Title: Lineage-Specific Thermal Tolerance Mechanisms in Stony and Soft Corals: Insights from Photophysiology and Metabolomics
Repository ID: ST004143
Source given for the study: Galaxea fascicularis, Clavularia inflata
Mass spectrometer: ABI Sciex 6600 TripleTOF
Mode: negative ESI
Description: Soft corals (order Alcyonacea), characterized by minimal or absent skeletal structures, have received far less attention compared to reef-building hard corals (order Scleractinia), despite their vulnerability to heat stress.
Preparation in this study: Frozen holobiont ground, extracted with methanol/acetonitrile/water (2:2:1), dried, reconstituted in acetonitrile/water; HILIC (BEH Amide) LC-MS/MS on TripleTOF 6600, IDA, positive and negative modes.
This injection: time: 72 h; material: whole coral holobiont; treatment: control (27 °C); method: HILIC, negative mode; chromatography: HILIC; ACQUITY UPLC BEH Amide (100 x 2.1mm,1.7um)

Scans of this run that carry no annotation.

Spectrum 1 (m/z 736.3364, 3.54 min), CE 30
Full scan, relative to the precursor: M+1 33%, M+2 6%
{61.9883, 999}
{397.1499, 31}
{400.1422, 187}
{730.4044, 42}

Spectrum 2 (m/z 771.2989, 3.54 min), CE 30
{61.9866, 79}
{453.0895, 478}
{632.2472, 314}
{711.2734, 999}

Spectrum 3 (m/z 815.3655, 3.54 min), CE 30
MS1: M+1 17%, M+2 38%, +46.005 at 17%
{61.9883, 25}
{141.0160, 412}
{397.1491, 189}
{673.2942, 246}
{673.3324, 328}
{695.3016, 916}
{695.3240, 999}

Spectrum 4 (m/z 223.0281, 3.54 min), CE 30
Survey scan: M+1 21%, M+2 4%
{57.9751, 911}
{59.0152, 643}
{71.0138, 202}
{124.0127, 999}

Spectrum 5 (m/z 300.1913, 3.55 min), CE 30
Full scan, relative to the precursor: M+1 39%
{96.9571, 411}
{143.1131, 999}

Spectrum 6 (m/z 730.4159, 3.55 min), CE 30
{700.4153, 27}
{712.3848, 14}
{730.4127, 999}

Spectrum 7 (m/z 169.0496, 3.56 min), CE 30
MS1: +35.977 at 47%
{61.9883, 999}

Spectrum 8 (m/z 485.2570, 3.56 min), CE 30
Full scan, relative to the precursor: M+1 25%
{110.0247, 26}
{130.0861, 22}
{151.0491, 6}
{184.1013, 10}
{187.0643, 8}
{201.0224, 16}
{202.1021, 5}
{243.1338, 23}
{256.1688, 36}
{259.1283, 7}
{297.1490, 18}
{300.1540, 108}
{314.1604, 7}
{384.9596, 6}
{485.2581, 999}

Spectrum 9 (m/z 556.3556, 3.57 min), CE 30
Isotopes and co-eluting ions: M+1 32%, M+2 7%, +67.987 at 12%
{482.3214, 999}
{556.3559, 36}

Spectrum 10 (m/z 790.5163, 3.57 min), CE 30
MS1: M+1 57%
{790.4045, 6}
{790.4326, 15}
{790.5245, 999}
{790.5996, 16}

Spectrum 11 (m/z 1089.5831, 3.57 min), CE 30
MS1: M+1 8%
{1089.5851, 999}

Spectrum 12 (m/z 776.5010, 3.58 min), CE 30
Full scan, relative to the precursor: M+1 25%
{746.3769, 9}
{758.3802, 7}
{776.5084, 999}

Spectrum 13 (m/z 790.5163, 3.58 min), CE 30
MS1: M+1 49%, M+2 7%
{670.2879, 6}
{776.5203, 8}
{790.5205, 999}

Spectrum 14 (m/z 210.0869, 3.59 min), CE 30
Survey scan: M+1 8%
{52.0195, 686}
{61.9862, 999}

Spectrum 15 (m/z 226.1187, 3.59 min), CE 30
{61.9894, 634}
{107.0017, 999}

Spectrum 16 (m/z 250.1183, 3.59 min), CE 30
{82.0320, 118}
{114.0563, 139}
{234.1102, 999}
{250.1220, 413}

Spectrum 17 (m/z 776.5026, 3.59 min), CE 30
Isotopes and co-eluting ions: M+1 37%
{241.0097, 5}
{774.0096, 5}
{776.5078, 999}

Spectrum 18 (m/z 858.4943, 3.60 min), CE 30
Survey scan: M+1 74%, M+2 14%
{776.4615, 36}
{776.5067, 999}
{798.4814, 574}
{858.5037, 310}

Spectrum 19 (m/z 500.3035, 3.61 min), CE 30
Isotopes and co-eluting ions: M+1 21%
{172.1135, 70}
{216.1349, 53}
{399.9839, 143}
{456.2722, 172}
{456.2911, 38}
{470.2860, 77}
{500.3062, 999}

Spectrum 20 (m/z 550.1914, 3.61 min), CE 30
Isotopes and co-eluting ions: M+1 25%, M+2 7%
{124.0375, 21}
{175.0519, 999}
{300.0971, 72}

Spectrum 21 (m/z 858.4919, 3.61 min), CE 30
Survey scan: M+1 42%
{776.4959, 999}
{776.5264, 100}
{798.4637, 810}
{798.4943, 51}
{858.4972, 578}

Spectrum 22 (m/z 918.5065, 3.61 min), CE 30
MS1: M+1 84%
{798.4702, 482}
{798.5062, 39}
{858.4912, 999}
{858.5770, 180}

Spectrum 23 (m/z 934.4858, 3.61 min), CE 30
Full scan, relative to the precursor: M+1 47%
{814.4587, 139}
{817.4009, 40}
{874.4654, 999}
{874.5369, 62}
{890.4318, 31}

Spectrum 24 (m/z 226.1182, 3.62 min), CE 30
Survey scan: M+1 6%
{42.0021, 512}
{61.9872, 415}
{107.0015, 999}
{108.0112, 365}

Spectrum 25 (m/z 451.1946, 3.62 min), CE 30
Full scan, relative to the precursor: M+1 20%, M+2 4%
{41.9991, 63}
{59.0130, 37}
{61.9880, 191}
{127.0522, 164}
{217.0026, 214}
{223.1183, 941}
{251.1127, 999}
{276.1371, 322}
{281.1146, 325}
{362.1418, 461}

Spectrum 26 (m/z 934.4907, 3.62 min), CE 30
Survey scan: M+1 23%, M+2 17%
{449.2426, 26}
{814.4376, 26}
{814.4588, 181}
{817.3997, 52}
{817.4232, 78}
{874.4526, 546}
{874.4803, 999}
{874.5508, 36}
{890.4566, 54}

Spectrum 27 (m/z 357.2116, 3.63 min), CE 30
{59.0153, 752}
{61.9874, 280}
{125.0549, 498}
{130.0870, 914}
{140.0680, 421}
{168.0925, 923}
{199.1832, 377}
{209.0901, 258}
{230.9509, 812}
{235.1882, 410}
{243.1734, 555}
{256.9740, 999}
{257.9276, 286}
{294.8941, 459}
{340.1801, 821}
{357.2149, 505}

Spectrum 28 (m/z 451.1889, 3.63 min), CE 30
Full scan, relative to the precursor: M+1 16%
{41.9965, 100}
{65.9993, 33}
{110.0266, 22}
{220.0630, 152}
{223.1186, 552}
{233.1025, 188}
{251.1129, 999}
{310.1218, 72}
{371.2418, 79}
{388.7880, 202}
{390.9141, 244}
{424.2254, 42}

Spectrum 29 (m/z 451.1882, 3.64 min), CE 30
{41.9983, 182}
{110.0221, 98}
{120.0444, 102}
{156.0352, 117}
{206.0473, 134}
{223.1173, 732}
{233.1037, 53}
{251.1105, 999}
{276.1489, 330}
{282.1378, 118}
{295.1352, 120}
{310.1243, 165}
{348.1672, 349}
{388.8849, 46}

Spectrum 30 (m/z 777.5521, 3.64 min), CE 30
{241.0090, 999}
